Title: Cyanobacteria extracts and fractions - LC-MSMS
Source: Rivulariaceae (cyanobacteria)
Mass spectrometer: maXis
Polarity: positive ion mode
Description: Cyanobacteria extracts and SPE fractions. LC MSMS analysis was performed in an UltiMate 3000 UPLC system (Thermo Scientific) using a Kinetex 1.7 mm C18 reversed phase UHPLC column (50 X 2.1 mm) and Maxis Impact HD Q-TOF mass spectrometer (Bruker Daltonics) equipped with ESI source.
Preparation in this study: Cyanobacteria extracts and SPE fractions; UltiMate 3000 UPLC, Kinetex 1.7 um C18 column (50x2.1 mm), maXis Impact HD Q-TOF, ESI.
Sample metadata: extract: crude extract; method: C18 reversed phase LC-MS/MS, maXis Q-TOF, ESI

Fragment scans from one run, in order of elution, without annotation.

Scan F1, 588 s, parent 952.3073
{"MZ": [149.0195,167.0327,221.0678,225.0253,239.0784,299.0482,355.0605,356.0615,357.0568,359.0193,360.0206,371.0928,429.0817,430.0828,431.0803,433.0713,434.0708,435.0666,467.0989,468.1012,507.0907,541.1188,542.1194,543.1166,544.1161,615.1402,616.1412,617.1424],
 "intensity": [738,787,1215,1102,1555,2233,4280,1602,1051,2585,1105,1099,2295,1171,1029,3618,1365,867,2874,1116,1586,10000,5166,3530,1218,1819,1293,842]}

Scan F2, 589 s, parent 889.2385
{"MZ": [73.0105,147.0402,149.0200,167.0320,221.0666,225.0263,226.0266,239.0787,240.0798,281.0381,284.9979,299.0495,300.0488,301.0478,341.0095,342.0078,355.0607,356.0606,357.0575,359.0198,360.0203,361.0152,415.0301,429.0829,430.0822,431.0833,886.2239,887.2239],
 "intensity": [665,1008,2346,1070,2703,3098,695,5347,845,1447,981,5249,1290,1054,2163,1045,10000,3057,2014,6343,2050,1497,1200,6157,2551,1185,887,1302]}

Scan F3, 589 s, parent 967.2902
{"MZ": [149.0207,167.0325,221.0681,223.0432,225.0244,239.0772,266.9825,281.0390,284.9987,297.0690,299.0502,301.0471,341.0065,342.0070,355.0610,356.0618,357.0588,359.0183,360.0206,361.0202,371.0916,372.0921,373.0840,429.0804,430.0820,431.0784,445.1120,505.1016],
 "intensity": [956,992,859,889,952,1243,494,1438,658,660,2803,584,947,484,10000,3123,1825,3296,954,966,3799,1672,675,5034,1915,1412,1069,515]}

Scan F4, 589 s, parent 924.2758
{"MZ": [149.0200,167.0323,223.0453,225.0260,239.0780,266.9843,281.0377,284.9970,297.0695,299.0490,300.0501,341.0078,342.0080,355.0604,356.0616,357.0590,359.0194,360.0196,361.0166,371.0927,372.0929,373.0854,415.0312,429.0821,430.0836,431.0817,445.1152,446.1148],
 "intensity": [469,509,1761,598,561,458,887,1400,789,2908,749,1087,405,10000,3325,1809,3330,981,623,3950,1366,918,551,3293,1409,801,1409,536]}

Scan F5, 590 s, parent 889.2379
{"MZ": [149.0202,167.0320,221.0652,225.0249,239.0779,240.0801,241.0732,281.0381,284.9971,299.0480,300.0490,341.0060,355.0609,356.0607,357.0581,359.0182,360.0179,361.0154,400.9776,415.0300,418.9876,429.0822,430.0829,431.0771,475.0000,534.9666,608.9899,887.2269],
 "intensity": [4094,4211,4480,4089,8511,2200,1209,1973,2421,6733,2030,2822,10000,3032,2720,8701,2639,1705,1140,2908,1486,5908,2886,1248,1312,1891,2264,1449]}

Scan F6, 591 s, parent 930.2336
{"MZ": [149.0181,223.0455,281.0358,284.9973,285.9982,299.0501,300.0500,301.0465,342.0078,343.0047,355.0607,356.0608,357.0596,358.0588,359.0199,359.0562,360.0203,361.0164,362.0179,371.0927,372.0933,373.0890,374.0895,429.0822,430.0836,431.0816,432.0838,930.2310],
 "intensity": [659,1247,959,1135,728,2249,1005,1510,676,678,5997,4669,6092,2126,2626,694,2102,2093,911,2367,1760,1930,809,1274,1387,2574,987,10000]}

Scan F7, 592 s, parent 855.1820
{"MZ": [149.0188,163.0370,223.0452,224.0473,225.0272,284.9962,299.0511,300.0485,301.0466,355.0604,356.0617,357.0600,358.0579,359.0193,360.0191,361.0171,371.0927,372.0925,373.0938,415.0312,429.0834,430.0846,431.0807,447.1116,519.0958,520.0990,521.0979,855.1792],
 "intensity": [347,334,462,273,293,493,958,440,600,2410,1534,1505,459,862,575,596,511,595,611,307,406,347,528,305,290,366,359,10000]}

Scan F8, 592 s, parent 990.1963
{"MZ": [149.0177,157.0952,223.0454,281.0377,299.0536,300.0516,343.0103,355.0591,356.0632,357.0526,359.0176,360.0182,416.0431,431.0767,507.0886,671.9532,737.4910,790.0566,855.2117,857.2094,929.2299,930.2282,931.2219,932.2238,933.2373,934.2363,988.6686,990.1956],
 "intensity": [193,202,356,352,291,331,176,373,469,454,202,184,184,237,201,195,178,261,293,225,1912,1819,1362,952,458,189,191,10000]}

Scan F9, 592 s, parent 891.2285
{"MZ": [147.0396,149.0199,167.0324,207.0120,221.0649,225.0249,239.0780,240.0794,281.0365,284.9977,299.0502,300.0494,341.0076,355.0602,356.0606,359.0193,360.0221,361.0212,400.9748,415.0304,418.9877,429.0799,430.0822,431.0782,474.9975,534.9681,608.9858,609.9910],
 "intensity": [1747,3823,4133,1852,3384,4417,9019,2396,2271,2061,4792,1935,3250,10000,4131,6738,2354,1642,1733,2324,1454,5063,2238,1741,1724,2563,1954,1259]}

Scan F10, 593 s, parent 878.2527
{"MZ": [147.0402,149.0195,167.0331,181.0487,221.0656,225.0256,237.0629,239.0802,299.0509,355.0598,356.0616,357.0559,359.0205,371.0900,415.0301,418.9929,429.0805,460.9476,519.1003,521.0931,534.9729,541.1221,542.1212,563.0717,564.0739,593.1183,594.9344,878.2520],
 "intensity": [2386,3242,3511,2900,3191,1819,4194,3506,4111,10000,5034,1742,3860,3203,1858,2062,3896,1654,3555,1935,1946,2800,2034,3042,1582,2123,1996,6421]}

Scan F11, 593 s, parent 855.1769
{"MZ": [149.0185,163.0369,181.0494,223.0454,239.0773,284.9959,299.0482,300.0510,301.0463,355.0602,356.0609,357.0593,358.0573,359.0197,360.0187,361.0177,371.0541,371.0898,373.0874,429.0822,431.0822,447.0791,519.1011,520.1019,521.0974,522.0943,595.1161,855.1752],
 "intensity": [286,336,502,374,235,320,559,443,457,1592,1376,1193,278,565,356,285,270,500,423,257,252,301,268,447,648,250,299,10000]}

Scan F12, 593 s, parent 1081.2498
{"MZ": [299.0503,1079.2501,1081.2488],
 "intensity": [230,10000,9002]}

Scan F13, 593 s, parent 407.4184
{"MZ": [95.0528,97.0687,109.0710,110.0735,123.0874,125.1008,127.0838,141.1008,151.1214,165.1401,169.1344,183.1536,210.0850,277.1499,360.3086,404.3258,405.1711,405.3270,407.4190],
 "intensity": [543,750,1597,569,1765,866,1693,5669,427,2140,2832,1583,427,491,504,853,2275,1610,10000]}

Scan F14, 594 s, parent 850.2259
{"MZ": [163.0358,167.0302,181.0503,223.0452,239.0780,281.0385,284.9980,297.0676,299.0496,300.0507,341.0069,355.0603,356.0603,357.0575,358.0581,359.0179,360.0226,371.0565,371.0923,372.0910,373.0779,415.0277,429.0822,445.0771,445.1096,519.0986,520.1003,521.0998],
 "intensity": [895,785,889,1888,1240,1009,1652,822,3625,1260,1012,10000,4053,1846,773,2856,814,1322,3521,1224,748,1212,2133,972,933,1857,752,784]}

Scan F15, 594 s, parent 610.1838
{"MZ": [73.0106,147.0402,149.0196,167.0322,221.0663,222.0669,225.0251,239.0780,240.0795,266.9848,281.0375,282.0378,284.9962,285.9972,286.9942,299.0487,300.0501,301.0476,344.9676,355.0601,356.0610,357.0584,373.0724,400.9776,415.0300,416.0311,418.9891,419.9895],
 "intensity": [936,658,1539,1421,2039,454,403,3684,880,1460,1259,394,3372,872,439,3528,1014,485,572,10000,3203,1802,427,1035,906,348,1278,487]}

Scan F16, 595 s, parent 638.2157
{"MZ": [95.0524,123.0873,142.9117,149.0180,152.1215,166.1361,167.0337,236.2214,239.0804,240.0733,284.9976,285.9956,300.0541,322.2585,355.0608,357.0603,357.1938,379.1835,395.1776,415.0330,540.4752,574.5172,635.1448,635.4911,636.1454,636.4310,636.5200,638.2213],
 "intensity": [1444,1486,1764,1625,1333,2375,1320,2722,2500,1472,1750,1514,1542,1625,4360,1528,4277,2888,1348,2264,1653,1888,10000,3501,5776,1472,2612,2749]}

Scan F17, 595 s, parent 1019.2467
{"MZ": [223.0439,237.0620,238.0629,299.0518,355.0612,356.0577,357.0569,360.0153,371.0970,372.0887,669.9653,670.9621,685.9437,744.9644,774.0262,775.0259,776.0172,777.0062,789.0525,790.0593,791.0556,792.0525,793.0508,795.0509,855.2124,1017.2740,1017.7001,1019.2462],
 "intensity": [354,615,405,372,533,267,384,216,204,183,307,455,207,160,326,449,168,201,186,583,950,408,260,198,251,216,201,10000]}

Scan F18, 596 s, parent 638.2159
{"MZ": [142.9167,149.0169,163.1230,221.0822,223.0627,233.1033,239.0782,240.0815,266.9816,281.0403,284.9967,299.0470,300.0487,301.0487,355.0615,356.0611,371.0951,379.1750,400.9688,567.4768,574.5101,635.1521,635.4020,635.4819,635.5307,636.1445,636.4401,636.5198],
 "intensity": [1714,1485,1431,1431,1555,1184,4117,1325,2156,1892,1485,3446,2067,1184,10000,4878,1202,3005,1485,1378,3499,6060,1397,1784,3339,3818,2527,3499]}

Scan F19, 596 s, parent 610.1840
{"MZ": [73.0106,147.0400,149.0195,167.0323,221.0664,222.0667,225.0255,239.0779,240.0790,241.0764,266.9845,281.0373,284.9958,285.9969,286.9946,299.0491,300.0497,301.0467,344.9666,355.0602,356.0609,357.0587,373.0711,400.9768,415.0294,416.0297,418.9894,419.9893],
 "intensity": [750,658,1493,1541,2180,482,502,3582,843,365,1327,1440,3416,881,470,3616,917,493,558,10000,3552,1798,428,1019,991,389,1340,531]}

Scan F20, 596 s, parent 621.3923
{"MZ": [142.9127,144.9105,160.9275,274.9175,331.9425,352.2403,373.9539,393.9619,395.9615,413.9735,415.9666,455.9866,457.9830,475.9862,477.9844,478.9843,522.4664,540.0042,541.0051,558.0182,559.0214,618.1382,618.4164,618.5474,619.1367,619.4184,619.5167,621.3925],
 "intensity": [4136,207,207,135,285,207,214,845,149,231,598,580,246,760,994,163,198,2625,526,1094,139,1633,297,158,1703,189,201,10000]}

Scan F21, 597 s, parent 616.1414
{"MZ": [149.0208,167.0315,221.0667,222.0680,223.0641,239.0775,240.0809,241.0770,242.0770,283.0353,284.9965,285.9978,286.9937,287.9943,299.0480,300.0501,301.0478,302.0474,355.0594,356.0601,357.0588,358.0589,359.0551,402.9749,403.9739,420.9851,421.9885,616.1399],
 "intensity": [1319,1201,1040,764,1116,2174,1487,1963,741,860,1263,1455,2172,1196,1523,1741,2080,1233,2153,3959,6591,5791,1757,767,764,1018,1090,10000]}

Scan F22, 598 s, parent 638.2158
{"MZ": [142.9111,149.0198,167.0323,221.0686,266.9881,284.9967,299.0488,300.0504,355.0605,356.0622,357.1846,358.0615,359.2070,374.2252,379.1820,418.9875,538.5052,540.4719,556.4604,574.5143,607.4738,635.1409,635.4031,635.4883,635.5261,636.1489,636.5037,638.2131],
 "intensity": [1406,1804,1631,1379,1486,3130,4138,1074,10000,4429,942,1021,1194,1180,2905,1538,1061,1048,968,3953,1167,2361,1724,1884,2108,3447,3354,4482]}

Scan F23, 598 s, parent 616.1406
{"MZ": [73.0107,149.0192,167.0327,221.0668,222.0681,223.0651,239.0777,240.0781,241.0768,281.0372,283.0347,284.9964,285.9977,286.9941,287.9937,299.0485,300.0510,301.0474,302.0472,355.0595,356.0615,357.0583,358.0591,359.0566,403.9753,420.9905,421.9860,616.1407],
 "intensity": [788,1225,1077,846,888,1031,2319,1682,2158,838,1224,1437,1439,2394,980,1096,1700,2416,1138,2404,3773,7099,5786,2237,812,1008,1103,10000]}

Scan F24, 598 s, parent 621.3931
{"MZ": [142.9125,144.9076,282.2645,331.9437,334.2330,351.9539,354.9314,393.9621,413.9699,415.9673,455.9798,457.9810,475.9895,477.9840,478.9892,540.0024,541.0121,542.0071,558.0154,618.1379,618.4288,618.4932,618.5488,619.1371,619.3876,619.4280,619.5234,621.3924],
 "intensity": [3276,209,526,210,258,325,171,633,413,354,483,171,728,1055,246,3398,408,148,1234,2747,144,155,147,2036,173,277,161,10000]}

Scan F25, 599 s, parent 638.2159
{"MZ": [169.0115,205.0110,221.0729,237.0709,239.0761,266.9876,270.2302,284.9980,299.0440,300.0506,355.0608,395.1738,400.9864,416.0345,418.9899,574.5133,604.4490,607.4569,620.6003,634.4333,635.1118,635.1527,635.4324,635.5171,636.1440,636.4207,636.5179,638.2109],
 "intensity": [1877,1877,2741,1752,6955,4670,2310,4746,3857,1752,10000,2538,1777,2157,2639,2741,1701,2157,1726,1777,3299,5330,5558,7332,4009,5304,4795,4415]}

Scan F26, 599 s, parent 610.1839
{"MZ": [73.0106,147.0399,149.0196,167.0320,221.0661,222.0670,225.0246,239.0782,240.0789,241.0761,266.9839,281.0368,284.9958,285.9964,286.9937,299.0491,300.0496,301.0467,344.9664,355.0604,356.0607,357.0581,373.0726,400.9767,401.9762,415.0298,418.9890,419.9885],
 "intensity": [718,707,1616,1414,1987,386,455,3660,722,386,1287,1417,3530,911,427,3435,1025,471,630,10000,3433,1908,416,980,375,931,1259,510]}

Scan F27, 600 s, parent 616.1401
{"MZ": [73.0109,149.0199,167.0316,221.0671,223.0642,239.0789,240.0793,241.0756,268.9823,283.0367,284.9950,285.9977,286.9945,287.9944,299.0497,300.0493,301.0470,302.0472,355.0596,356.0606,357.0579,358.0591,359.0563,402.9745,403.9742,420.9862,421.9837,616.1407],
 "intensity": [1167,1914,1467,1475,1650,2167,2649,3044,1300,1195,1902,2208,3962,1815,1923,2196,3091,2230,2966,6113,10000,7314,2903,1230,1189,1165,1165,4702]}

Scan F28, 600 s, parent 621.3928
{"MZ": [142.9124,160.9257,269.9219,287.9343,289.9300,290.9157,331.9406,351.9487,393.9628,395.9584,413.9693,415.9615,416.9539,455.9796,475.9932,477.9866,478.9791,540.0036,541.0103,558.0163,562.5164,618.1352,618.4207,618.5372,619.1399,619.4222,619.5411,621.3918],
 "intensity": [4104,136,127,143,194,164,232,260,360,136,344,345,127,472,521,870,127,2239,210,720,110,660,142,268,605,220,123,10000]}

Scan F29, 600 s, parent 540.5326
{"MZ": [95.0520,109.0695,123.0857,210.2036,228.2132,238.2357,256.2487,257.2494,264.2525,266.2689,267.2747,282.2654,283.2605,284.2809,285.2852,302.2942,303.2935,357.0647,499.3904,504.5130,522.5209,523.5284,524.5242,537.4066,537.4758,538.3856,538.4482,538.5932],
 "intensity": [394,1015,478,427,517,381,4121,1254,420,4114,853,1422,372,7549,1716,517,372,472,398,892,10000,3870,718,698,1205,756,831,695]}

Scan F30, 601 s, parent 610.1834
{"MZ": [73.0104,147.0399,149.0195,167.0319,221.0660,222.0681,225.0251,239.0782,240.0791,266.9845,267.9847,281.0377,284.9960,285.9971,286.9944,299.0490,300.0495,301.0468,303.0077,344.9668,355.0601,356.0609,357.0585,400.9763,401.9777,415.0285,418.9893,419.9894],
 "intensity": [766,661,1532,1447,2296,423,536,3879,894,1530,406,1405,3838,981,507,3594,1149,402,406,634,10000,3196,2010,941,407,897,1373,513]}

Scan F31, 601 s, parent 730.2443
{"MZ": [181.0479,237.0626,238.0636,239.0599,311.0859],
 "intensity": [208,10000,2150,1199,549]}

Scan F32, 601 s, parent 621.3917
{"MZ": [142.9126,144.9077,160.9268,282.2634,289.9320,291.9268,331.9406,334.2329,351.9498,352.2403,353.9438,393.9643,413.9720,415.9662,455.9810,457.9766,475.9949,477.9851,540.0034,541.0083,558.0176,618.1359,618.4326,618.4872,619.1337,619.3953,619.5215,621.3915],
 "intensity": [3738,289,189,139,94,159,194,149,96,110,164,417,245,214,260,110,412,539,1809,249,574,187,97,193,163,178,155,10000]}

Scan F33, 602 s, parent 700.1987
{"MZ": [73.0096,149.0188,163.0370,167.0314,181.0502,223.0469,225.0261,237.0622,238.0625,239.0766,284.9938,299.0479,300.0452,311.0911,341.0085,355.0598,356.0602,357.0569,359.0189,360.0223,361.0171,429.0822,430.0831,431.0792,445.0766,621.3913,697.5537,698.5554],
 "intensity": [553,711,863,993,762,928,1294,10000,2717,1320,938,1442,604,565,1959,4114,1045,784,4915,1547,944,6250,2482,970,622,580,1161,1378]}

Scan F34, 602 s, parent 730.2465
{"MZ": [181.0490,237.0622,238.0633,239.0608,311.0869],
 "intensity": [213,10000,2235,1052,515]}

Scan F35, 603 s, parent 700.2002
{"MZ": [149.0220,167.0315,221.0667,223.0465,225.0241,237.0629,238.0629,239.0744,240.0767,281.0381,284.9958,299.0514,341.0109,342.0038,355.0595,356.0611,357.0549,359.0186,360.0168,361.0178,400.9778,429.0805,430.0833,431.0791,621.3895,632.4361,697.5699,698.5728],
 "intensity": [1124,1929,1266,1021,1831,10000,1603,2932,1641,1847,2433,3052,2656,1168,8569,3943,1852,7886,1494,1727,1157,9722,4160,1233,2091,1130,2646,2527]}

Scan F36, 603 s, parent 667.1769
{"MZ": [73.0105,149.0213,167.0318,207.0116,221.0663,223.0490,225.0246,226.0247,239.0790,284.9974,299.0479,300.0507,341.0074,342.0109,343.0012,355.0589,356.0614,357.0592,359.0175,360.0210,361.0179,400.9755,429.0822,430.0828,431.0831,664.4575,665.4625,665.5383],
 "intensity": [677,1917,2063,948,1365,668,2347,587,2083,2017,2708,614,3696,677,975,3875,1774,770,10000,3523,1710,622,2433,858,646,9199,4370,1049]}

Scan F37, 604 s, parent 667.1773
{"MZ": [73.0115,147.0389,149.0199,167.0329,207.0142,221.0658,225.0242,239.0783,240.0777,281.0381,284.9948,299.0488,341.0068,342.0094,355.0593,356.0617,359.0188,360.0198,361.0155,400.9755,429.0815,430.0831,495.2616,496.2662,552.3301,664.4573,665.4601,665.5274],
 "intensity": [880,667,2194,1746,718,1211,3306,2238,859,678,2144,1499,3176,983,2605,812,10000,3130,1863,665,2301,938,1476,1046,986,7642,3391,796]}

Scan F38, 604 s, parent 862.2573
{"MZ": [223.0453,237.0616,238.0635,239.0748,266.9853,281.0358,284.9973,297.0673,299.0501,300.0493,341.0096,355.0605,356.0603,357.0570,359.0190,360.0193,371.0915,372.0926,373.0869,429.0853,430.0833,431.0778,445.1156,446.1137,503.1052,859.1109,859.2090,862.2603],
 "intensity": [1543,3928,1107,509,605,844,1071,849,4043,921,1104,10000,2759,2108,2281,1249,4521,1157,644,3293,974,916,1008,789,601,564,863,887]}

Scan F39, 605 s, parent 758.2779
{"MZ": [101.0397,142.9134,237.0654,297.0731,299.0478,355.0642,364.3128,365.3146,390.2800,432.3712,452.2991,460.3774,522.3727,523.3890,620.4253,621.3924,622.3909,625.3898,672.5579,714.5994,715.6016,716.6104,743.5765,754.5795,755.5134,755.6052,756.5131,756.6055],
 "intensity": [911,797,1118,420,605,627,1719,584,518,529,360,573,371,649,758,10000,3743,715,944,5410,4038,1184,447,638,742,3088,633,2771]}

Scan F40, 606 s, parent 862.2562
{"MZ": [167.0334,223.0452,225.0251,237.0626,238.0642,239.0761,281.0366,284.9966,285.9969,297.0694,299.0491,300.0494,341.0076,355.0610,356.0614,357.0596,359.0195,360.0192,371.0935,372.0923,373.0853,415.0323,429.0826,430.0851,431.0797,445.1143,446.1151,503.1060],
 "intensity": [464,1375,548,5215,1001,677,1224,1290,469,746,3416,782,932,10000,2852,1481,2886,750,3669,1274,710,556,2593,848,474,1225,468,448]}

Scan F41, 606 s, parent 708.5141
{"MZ": [272.8103,439.1975,440.2019,495.2634,496.2657,497.2683,551.3282,552.3307,553.3303,607.3914,608.3942,609.3992,663.4543,664.4576,665.4612,708.5231],
 "intensity": [453,1448,546,8628,2830,299,10000,3940,600,8911,4792,966,7349,3638,771,277]}

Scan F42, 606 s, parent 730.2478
{"MZ": [237.0628,238.0630,239.0605,311.0866,664.4550,665.5319,685.4383,686.4402,687.4442,688.4448],
 "intensity": [7627,1500,907,547,577,349,3203,10000,2942,705]}

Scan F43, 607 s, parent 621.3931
{"MZ": [142.9124,144.9073,287.9354,289.9303,291.9192,329.9465,331.9429,333.9397,334.2330,351.9582,352.9424,373.9555,393.9599,395.9584,413.9718,415.9634,455.9805,475.9868,477.9862,540.0041,541.0101,541.9986,558.0162,618.4606,618.5036,619.4078,619.5026,621.3933],
 "intensity": [3459,172,149,248,106,147,117,166,107,180,95,127,552,93,252,234,560,353,557,1621,220,102,661,128,141,199,227,10000]}

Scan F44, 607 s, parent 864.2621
{"MZ": [149.0197,167.0316,223.0455,225.0252,237.0623,238.0631,239.0730,266.9851,281.0373,284.9963,297.0691,299.0492,300.0500,341.0078,355.0602,356.0610,357.0589,359.0191,360.0198,361.0173,371.0920,372.0927,373.0855,415.0305,429.0823,430.0832,431.0807,445.1141],
 "intensity": [522,525,1332,597,5742,1177,756,505,1138,1471,581,3350,793,1025,10000,3274,1862,2986,955,695,3164,1266,815,596,2351,976,613,1100]}

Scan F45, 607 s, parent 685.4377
{"MZ": [621.3913,685.4374],
 "intensity": [119,10000]}

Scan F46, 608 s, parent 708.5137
{"MZ": [439.1978,440.1992,495.2627,496.2662,497.2691,551.3265,552.3309,553.3365,607.3914,608.3941,609.3966,663.4554,664.4579,665.4638,708.5105],
 "intensity": [1482,322,8550,2637,572,9897,4324,509,10000,4355,1036,7739,3989,822,254]}

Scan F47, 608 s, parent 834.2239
{"MZ": [223.0453,224.0464,225.0265,266.9838,281.0373,282.0386,284.9962,285.9975,297.0694,299.0492,300.0504,301.0481,341.0085,355.0601,356.0609,357.0584,358.0578,359.0197,360.0183,361.0155,371.0916,372.0935,373.0867,429.0826,430.0830,431.0815,445.1125,446.1149],
 "intensity": [3352,617,1002,537,1454,383,1448,458,1128,4216,1063,532,693,10000,3530,1885,471,2108,605,363,3901,1428,938,1862,764,392,834,370]}

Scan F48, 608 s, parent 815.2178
{"MZ": [73.0101,147.0399,149.0198,167.0319,221.0656,225.0249,239.0777,240.0795,266.9843,281.0368,282.0385,284.9959,299.0487,300.0497,301.0476,341.0076,344.9665,355.0599,356.0605,357.0581,359.0191,360.0198,373.0722,415.0289,416.0308,417.0286,418.9893,429.0829],
 "intensity": [681,712,1924,1509,1781,1665,3516,844,699,1747,585,2174,5942,1324,872,942,875,10000,3740,1921,2410,750,463,1526,635,493,616,764]}

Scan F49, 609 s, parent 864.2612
{"MZ": [149.0191,223.0459,225.0261,237.0623,238.0628,239.0712,266.9846,281.0372,284.9956,297.0692,299.0488,300.0497,341.0076,355.0604,356.0612,357.0587,359.0194,360.0200,361.0174,371.0920,372.0928,373.0857,415.0298,429.0822,430.0831,431.0800,445.1141,446.1145],
 "intensity": [487,1393,652,5640,1250,609,507,1139,1503,643,3384,967,972,10000,3323,1915,2771,990,569,3333,1232,729,560,2390,982,573,1039,499]}

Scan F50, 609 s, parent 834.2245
{"MZ": [73.0104,223.0457,224.0464,225.0262,266.9840,281.0376,282.0378,284.9965,285.9969,297.0696,298.0703,299.0493,300.0491,301.0481,341.0081,355.0602,356.0610,357.0583,359.0193,360.0189,361.0177,371.0925,372.0931,373.0855,429.0825,430.0832,431.0809,445.1141],
 "intensity": [352,3293,760,1107,491,1305,402,1556,449,1192,364,4109,1100,617,738,10000,3379,1947,1953,662,362,3616,1252,848,1772,708,418,812]}

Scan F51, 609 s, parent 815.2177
{"MZ": [73.0111,147.0397,149.0195,167.0322,221.0657,225.0251,239.0782,240.0796,266.9843,281.0378,282.0381,284.9962,285.9958,299.0493,300.0496,301.0467,341.0076,344.9666,355.0603,356.0613,357.0591,359.0195,360.0201,361.0164,415.0301,416.0306,418.9894,429.0822],
 "intensity": [513,797,1887,1520,1926,1632,3857,784,857,2174,557,2312,595,5757,1667,773,742,770,10000,3689,2054,2520,857,510,1583,613,556,782]}
